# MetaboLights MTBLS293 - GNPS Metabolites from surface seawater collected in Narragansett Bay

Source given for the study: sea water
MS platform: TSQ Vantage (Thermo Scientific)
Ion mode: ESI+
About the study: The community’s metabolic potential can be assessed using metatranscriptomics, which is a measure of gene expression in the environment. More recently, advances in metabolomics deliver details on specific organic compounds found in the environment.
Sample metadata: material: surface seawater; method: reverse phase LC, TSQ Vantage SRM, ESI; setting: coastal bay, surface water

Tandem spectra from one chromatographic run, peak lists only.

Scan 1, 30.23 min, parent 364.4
149.1 7
153.2 4
163.1 8
167.1 4
168.1 5
177.1 6
182.1 10
191.3 4
196.2 16
210.2 11
224.2 14
238.1 10
247.2 36
252.2 12
265.2 15
266.3 10
280.4 12
282.2 100
294.3 8
308.4 12
322.2 6
364.4 46

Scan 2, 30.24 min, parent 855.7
277.1 8
362.4 5
379.2 10
551.5 15
573.6 19
577.4 40
599.4 100
600.4 27
600.9 12
604.3 17
620.6 5
630.1 6
658.7 15
664.3 6
720.8 14
787.1 7
788.5 5
795.4 21
796.7 13
798.5 10
838.2 10
856.1 54

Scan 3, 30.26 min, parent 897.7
319.2 2
320.3 1
613.5 1
614.1 1
614.7 2
615.9 1
639.7 2
640.6 3
641.5 1
897.6 100
898.1 13

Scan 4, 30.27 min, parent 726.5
231.2 28
316.6 42
357.1 87
389.4 30
406.4 21
431.2 100
432.2 41
473.1 36
491.5 25
521.3 48
590.6 51
598.5 23
607.4 29
609.4 37
645.7 45
649.5 23
650.3 25
659.4 22
660.0 21
667.5 100
685.5 28
710.2 42

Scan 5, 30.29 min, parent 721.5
381.3 10
439.4 4
475.1 6
497.4 4
516.9 8
533.0 11
551.4 9
568.7 5
575.2 10
584.7 36
601.8 17
604.9 7
652.9 31
660.6 7
661.3 100
663.0 34
675.0 11
677.1 4
693.7 8
702.8 17
703.4 20
721.4 14

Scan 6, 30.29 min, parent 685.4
277.3 18
288.2 16
295.4 11
308.4 15
457.1 36
525.0 14
554.9 13
555.4 10
556.4 35
557.5 68
559.6 21
567.6 28
600.3 25
601.4 17
604.6 50
618.7 20
619.7 31
627.4 11
629.5 56
668.3 15
669.4 100
671.4 19

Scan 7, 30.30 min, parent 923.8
319.3 32
321.4 12
401.4 5
552.5 4
582.5 4
605.6 3
627.5 3
639.6 54
640.7 7
641.6 100
642.4 7
653.3 3
667.6 10
668.1 4
685.4 3
720.5 3
787.8 3
802.7 4
854.8 3
855.4 3
864.7 7
882.1 3

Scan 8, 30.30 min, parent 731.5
245.2 17
339.5 46
386.3 28
431.2 29
475.5 100
498.2 43
515.0 23
517.5 22
557.3 19
580.4 84
596.0 86
596.7 61
612.5 24
615.8 68
633.3 27
655.3 26
663.6 55
664.2 65
664.7 35
672.4 40
674.2 39
704.5 37

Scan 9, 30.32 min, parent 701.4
403.2 5
403.7 6
445.5 5
447.4 6
456.9 5
473.3 5
475.2 8
529.4 7
538.3 5
556.0 5
564.7 21
585.1 8
586.7 10
618.4 10
619.5 7
650.6 6
655.1 9
657.6 17
665.1 5
677.0 6
683.4 4
701.4 100

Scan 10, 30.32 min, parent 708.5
472.6 3
473.1 3
504.9 2
589.3 3
607.5 4
608.3 7
649.5 6
650.9 4
662.9 2
663.5 6
664.3 100
665.9 2
673.5 3
708.6 5

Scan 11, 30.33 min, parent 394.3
216.2 2
237.2 5
243.4 2
266.3 2
281.0 37
282.3 16
296.3 3
306.0 3
312.3 7
323.3 3
324.6 2
326.1 3
339.4 4
344.3 3
348.3 4
349.9 3
351.5 4
352.2 3
358.7 2
376.0 2
377.3 4
394.3 100

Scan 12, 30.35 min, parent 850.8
371.1 7
507.4 6
552.4 16
577.1 11
577.6 22
578.3 27
578.8 35
579.5 5
583.7 5
597.5 5
611.4 5
671.2 9
683.5 5
714.8 9
731.1 6
731.7 11
733.7 5
783.1 32
783.6 9
791.5 100
833.5 5
834.6 5

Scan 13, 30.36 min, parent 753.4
276.2 4
287.5 4
303.3 4
387.2 4
433.5 4
480.6 5
537.3 4
593.2 5
594.1 3
616.3 6
617.0 8
665.4 5
685.4 100
686.0 4
693.4 22
696.6 4
698.6 4
699.7 5
707.5 7
709.2 4
724.3 3
753.6 6

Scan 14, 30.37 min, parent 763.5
341.4 9
370.1 9
393.0 22
481.2 9
496.6 9
503.9 21
567.4 16
598.8 11
643.6 47
645.2 9
647.6 13
653.4 10
662.0 23
663.9 19
664.5 23
694.7 13
695.3 9
703.3 100
705.3 13
710.0 14
720.8 12
763.5 29

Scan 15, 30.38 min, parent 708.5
607.2 15
648.5 2
663.3 100
665.4 3
708.5 3

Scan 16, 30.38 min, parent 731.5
232.3 10
303.2 8
411.5 18
419.2 7
442.2 8
446.3 20
461.1 7
515.1 16
567.4 10
595.0 15
605.5 13
607.3 19
611.4 8
625.2 22
633.5 7
663.4 100
666.1 6
673.1 14
685.6 11
688.5 11
712.8 10
731.8 58

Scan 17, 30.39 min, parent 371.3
110.8 13
128.9 46
146.9 61
162.0 3
234.9 4
240.8 48
245.3 5
254.8 5
258.3 13
259.0 100
262.2 6
290.2 5
301.1 3
303.1 5
311.1 3
315.2 3
327.1 6
328.3 5
353.2 6
355.1 6
357.3 3
371.3 19

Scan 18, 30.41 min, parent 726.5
341.3 28
347.3 23
364.6 22
374.2 26
431.2 94
441.6 22
472.6 14
475.1 32
590.5 28
609.8 29
641.6 21
643.3 19
644.8 18
650.0 24
666.3 59
668.7 14
681.7 16
682.3 19
683.4 23
687.9 34
688.6 32
708.5 100

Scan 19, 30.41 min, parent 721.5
288.3 20
436.7 15
499.2 17
518.9 12
551.3 16
575.5 17
576.4 48
604.4 14
606.6 17
617.5 11
635.6 25
637.4 14
653.5 14
662.5 18
663.7 88
664.6 26
666.3 14
676.3 11
684.6 13
692.6 19
704.3 100
721.8 14

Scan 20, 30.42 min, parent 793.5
293.1 5
333.3 5
411.3 5
419.1 6
441.1 7
496.1 4
516.2 7
529.5 4
537.4 12
589.6 8
611.5 5
656.5 9
657.5 21
667.2 6
676.6 14
703.3 4
724.9 6
732.4 7
733.3 100
738.4 5
775.3 16
793.5 76

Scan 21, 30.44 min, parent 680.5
493.7 2
498.4 2
523.5 2
560.3 2
619.3 3
620.4 6
634.8 2
643.6 2
662.8 9
663.3 100
680.7 11

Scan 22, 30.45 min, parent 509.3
168.1 19
221.0 26
263.2 20
315.1 21
339.2 30
344.2 20
348.2 38
355.2 30
357.2 22
376.3 32
381.9 28
393.1 35
411.5 23
426.4 36
428.5 18
440.6 100
441.2 40
449.2 41
466.3 45
488.1 27
491.4 17
509.5 37

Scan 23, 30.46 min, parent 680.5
313.5 24
329.8 16
428.2 45
437.3 23
446.4 18
450.9 19
454.4 45
456.5 18
472.5 44
546.8 17
572.7 21
589.0 16
600.5 46
612.8 17
614.3 21
615.1 19
622.3 68
625.4 16
636.4 37
650.6 19
664.4 47
665.3 100

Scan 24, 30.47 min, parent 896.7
319.3 13
321.3 1
488.9 1
577.2 2
599.7 2
604.5 1
613.5 14
614.4 1
625.7 1
639.5 24
641.5 2
678.4 1
760.8 1
769.8 1
777.9 1
835.4 1
860.2 1
878.5 1
896.6 100

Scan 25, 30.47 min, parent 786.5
436.5 35
441.1 16
489.5 45
493.2 20
502.1 17
532.7 27
550.8 21
613.5 16
631.6 23
643.4 33
650.1 23
650.8 41
651.5 17
657.8 17
663.7 34
689.6 17
703.5 20
704.6 18
718.8 100
727.6 19
734.7 19
786.6 71

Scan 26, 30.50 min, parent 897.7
319.3 15
321.3 20
334.1 2
585.7 3
599.5 7
600.7 4
609.8 3
613.5 27
614.4 12
614.9 7
615.6 42
616.5 5
630.6 3
641.5 100
642.6 23
760.6 4
830.4 3
838.9 5
851.8 6
880.4 5

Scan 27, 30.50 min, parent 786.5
321.2 13
414.9 14
470.1 14
489.7 12
490.3 16
514.4 13
529.4 36
540.0 10
550.4 10
554.8 10
607.4 15
623.3 13
640.7 19
650.2 15
650.8 33
663.4 100
666.3 11
718.7 36
740.2 11
767.5 29
768.5 34
786.7 68

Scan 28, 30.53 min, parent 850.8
280.3 1
355.1 1
367.6 1
474.4 1
517.5 1
520.1 2
551.5 4
552.6 2
577.4 20
622.5 1
676.5 3
695.8 1
724.2 1
730.5 2
732.3 1
789.2 2
790.5 14
822.7 2
833.2 3
833.8 1
850.4 100
851.1 9

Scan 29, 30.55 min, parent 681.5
237.2 10
257.1 10
397.3 10
407.2 38
465.3 14
469.4 14
477.4 10
479.1 12
483.2 10
544.7 38
561.2 14
566.0 17
595.3 10
612.9 22
616.6 12
621.4 34
634.6 14
645.3 9
663.4 57
664.0 76
664.5 100
681.4 16

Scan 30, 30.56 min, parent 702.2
223.0 6
297.0 8
341.0 9
355.1 9
371.1 10
390.2 8
419.2 11
429.0 50
445.0 33
535.6 12
543.2 7
565.8 9
567.3 7
600.6 7
619.2 6
633.4 12
642.4 18
647.6 9
655.7 9
666.5 9
683.4 30
702.6 100

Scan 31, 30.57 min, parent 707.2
255.3 5
373.1 3
385.4 3
481.2 5
490.6 4
529.6 6
546.6 8
548.5 5
586.3 5
591.4 4
607.2 4
621.8 3
646.1 14
646.8 6
647.4 39
661.8 4
663.3 100
664.3 7
671.1 3
677.6 4
688.5 9
707.2 18

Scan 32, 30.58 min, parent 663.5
496.4 2
551.2 16
552.3 41
607.3 42
608.2 100

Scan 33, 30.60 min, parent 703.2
224.1 10
281.1 9
325.9 9
365.2 9
383.4 11
430.0 21
430.9 51
445.0 13
446.0 15
498.8 17
513.8 10
523.9 20
566.8 100
587.4 23
634.7 86
642.8 12
643.4 17
656.6 22
657.4 10
659.3 17
667.9 31
703.3 43

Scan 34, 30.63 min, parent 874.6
251.4 3
321.4 6
322.2 5
323.5 2
462.5 4
574.4 1
576.6 2
577.8 3
590.7 2
616.5 15
617.5 41
642.7 6
737.5 10
744.2 3
766.3 2
769.2 6
771.8 2
797.3 1
814.3 5
838.0 5
856.1 3
874.6 100

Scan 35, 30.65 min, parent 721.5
447.2 21
453.3 8
467.3 100
491.3 8
495.3 40
526.7 6
550.9 8
584.9 18
595.5 9
601.4 12
605.3 11
608.3 12
615.6 7
653.4 6
661.4 84
662.2 6
662.7 10
663.7 6
685.8 11
703.1 16
704.1 11
721.4 23

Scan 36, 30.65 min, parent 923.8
319.3 24
321.1 8
338.9 3
347.3 2
603.5 2
627.6 8
638.8 6
639.4 56
640.3 2
641.5 100
652.4 5
667.5 5
735.8 4
787.6 4
856.7 3
863.6 5
864.1 4
923.8 8

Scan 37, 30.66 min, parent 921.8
318.0 2
319.2 1
421.5 1
430.8 1
440.8 1
451.5 1
601.6 1
607.0 1
639.0 1
639.6 4
687.8 2
783.0 1
784.5 3
801.8 2
852.8 2
853.8 3
860.7 1
861.5 16
885.4 1
903.5 2
921.5 100
922.0 50

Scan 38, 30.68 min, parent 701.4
293.1 4
304.1 4
309.3 2
317.3 3
370.7 2
391.4 7
431.0 3
444.4 4
459.5 3
463.7 5
507.2 6
507.8 2
529.3 3
535.9 3
548.2 3
564.8 9
578.1 4
617.6 3
621.4 4
664.8 10
683.5 19
701.5 100

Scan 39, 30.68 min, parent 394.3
165.0 3
206.0 3
219.3 4
245.0 5
271.3 3
271.9 3
281.2 29
282.1 38
286.1 3
294.3 2
296.2 3
312.2 11
347.3 3
350.1 4
353.2 16
358.8 6
366.0 2
375.4 3
376.2 5
377.2 3
380.6 3
394.5 100

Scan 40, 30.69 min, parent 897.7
319.2 17
320.4 10
321.3 17
322.3 3
499.2 4
595.3 4
600.4 7
613.5 20
614.3 27
615.5 31
616.5 58
640.6 3
641.4 33
642.5 100
643.0 10
643.6 18
685.3 5
737.2 5
757.5 6
771.5 4
863.7 4
881.5 7

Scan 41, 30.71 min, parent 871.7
319.3 2
320.3 3
389.3 1
503.4 1
557.5 1
587.4 1
613.5 4
614.5 7
615.5 4
629.4 1
643.4 1
717.6 1
719.1 1
735.7 2
745.7 1
764.6 1
770.5 1
811.9 1
841.7 1
852.7 1
853.8 1
871.6 100

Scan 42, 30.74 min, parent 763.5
393.1 27
394.5 12
415.3 10
499.3 13
509.2 30
527.1 10
585.5 13
594.6 16
627.1 12
643.4 39
652.4 11
654.0 24
655.1 10
657.4 36
662.8 9
665.5 10
695.7 15
703.4 100
707.9 13
719.4 26
745.5 32
763.8 42

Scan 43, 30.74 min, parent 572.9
279.3 2
316.9 43
318.0 21
318.9 100
323.2 2
437.0 7
504.7 5
514.5 5
536.7 2
551.3 2
554.5 4
555.8 3
573.3 6

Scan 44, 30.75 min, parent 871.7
320.3 5
321.2 34
555.3 7
614.6 20
615.5 100
616.5 9
635.1 3
644.3 3
655.9 5
678.4 5
700.3 2
702.9 4
720.6 4
725.7 3
730.5 5
756.8 4
764.3 4
803.9 3
806.6 7
812.5 6
854.3 2
871.9 8

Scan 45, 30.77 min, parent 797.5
243.1 6
495.3 100
501.4 6
509.3 2
515.3 3
543.2 34
550.0 2
555.2 3
559.2 3
660.8 4
714.9 3
737.4 8
740.0 3
742.3 4
760.9 2
765.4 2
797.5 97

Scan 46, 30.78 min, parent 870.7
293.2 1
319.4 11
585.5 1
594.7 2
598.1 1
613.4 38
614.5 2
630.4 1
666.5 3
676.0 1
710.5 1
718.6 1
734.6 4
808.9 1
834.2 1
852.5 1
870.6 100

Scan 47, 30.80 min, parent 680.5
281.1 9
290.0 8
322.3 8
402.5 15
421.4 5
444.9 5
451.1 10
576.5 8
597.5 6
620.5 25
621.5 15
633.6 15
634.5 14
637.4 8
647.4 14
648.5 8
649.1 9
650.2 7
661.5 22
662.4 21
663.3 100
680.5 31

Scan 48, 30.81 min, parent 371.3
111.0 15
128.9 45
146.9 60
234.9 4
240.9 38
243.0 5
254.7 7
258.4 6
259.0 100
287.7 7
290.3 5
297.5 4
313.0 9
325.3 3
328.3 8
329.1 12
343.3 6
353.0 6
353.5 3
354.2 10
355.2 9
371.2 18

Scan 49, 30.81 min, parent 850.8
264.4 6
551.3 12
575.6 13
577.5 19
578.5 60
583.8 8
589.1 13
597.3 9
611.5 10
675.2 6
708.2 7
731.3 27
765.3 7
769.3 16
782.9 20
783.6 13
789.4 5
791.2 100
791.9 6
815.4 6
833.6 9
850.8 19

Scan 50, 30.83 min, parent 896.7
319.2 11
565.4 1
611.6 1
613.6 10
638.7 1
639.5 25
640.6 1
649.3 1
707.8 1
709.8 1
728.1 1
760.8 1
836.5 1
837.6 1
896.7 100

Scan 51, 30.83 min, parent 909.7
314.2 10
360.5 13
479.4 27
606.6 27
613.4 76
614.6 75
615.5 38
624.7 13
625.5 19
626.5 43
627.6 29
628.2 14
628.8 23
631.5 12
641.0 12
653.5 37
654.6 47
655.6 100
767.6 11
774.7 24
842.7 13
893.2 11

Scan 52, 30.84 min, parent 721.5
384.4 4
469.3 31
470.2 22
493.2 100
494.3 74
636.5 3
653.8 2
662.5 9
676.9 2
704.5 7
721.4 5

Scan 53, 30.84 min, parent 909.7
305.6 4
319.0 3
557.5 2
570.9 2
611.6 2
613.4 100
614.5 5
625.5 13
627.4 17
631.1 4
638.1 2
640.3 4
644.6 5
653.5 45
654.3 12
660.3 6
715.9 3
790.4 3
842.3 2
849.7 5
850.2 3
852.6 3

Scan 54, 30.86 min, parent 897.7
319.2 20
320.2 6
321.3 17
350.1 2
579.6 3
599.5 3
601.5 4
613.5 19
615.2 25
616.4 6
640.4 4
641.5 100
642.2 8
642.8 2
703.2 2
722.4 6
818.4 2
835.6 2
880.5 2
898.0 6

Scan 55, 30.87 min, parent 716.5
285.3 37
309.4 65
357.5 11
414.3 15
419.4 13
437.1 23
459.3 41
535.7 23
536.9 15
565.5 30
573.4 19
575.6 17
579.5 18
592.3 27
648.8 33
658.5 19
679.6 11
681.3 14
698.7 28
699.5 100
700.1 23
716.8 38

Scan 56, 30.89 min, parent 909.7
593.8 1
613.4 10
625.2 3
626.7 1
627.6 1
638.0 1
652.6 1
653.3 8
659.2 1
688.3 2
705.6 1
722.4 1
738.4 1
769.4 1
783.7 1
841.0 1
841.7 1
849.5 10
851.6 1
855.8 1
891.5 1
909.7 100

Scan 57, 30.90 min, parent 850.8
341.3 3
355.1 5
372.3 4
527.3 5
529.3 8
551.5 22
577.4 100
593.5 6
616.1 2
645.4 2
714.7 3
729.4 6
730.7 17
734.5 3
735.5 6
748.6 4
764.1 4
778.4 2
782.6 10
790.5 29
804.6 3
832.6 7

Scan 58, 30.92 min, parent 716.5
285.2 72
291.6 29
307.5 18
379.5 36
401.0 18
461.3 33
467.1 19
475.3 18
520.4 52
541.6 25
545.2 18
556.1 26
581.8 23
597.3 17
598.8 48
639.4 26
657.5 33
659.5 41
679.8 28
689.7 21
699.1 100
709.2 29

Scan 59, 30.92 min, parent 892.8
362.9 2
451.0 1
458.3 1
576.7 1
580.0 1
593.2 1
601.4 2
617.7 2
630.1 2
635.5 3
671.7 3
698.4 1
712.7 1
726.4 4
791.5 1
792.3 1
828.6 1
874.8 1
875.4 3
892.5 100

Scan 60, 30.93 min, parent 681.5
237.2 22
273.2 41
281.0 37
354.9 35
446.4 100
447.6 71
489.5 29
503.4 23
505.3 40
537.4 38
544.6 79
561.4 28
592.3 19
598.4 45
599.0 58
611.3 28
621.4 41
627.2 26
638.2 21
662.5 27
663.5 36
681.4 89
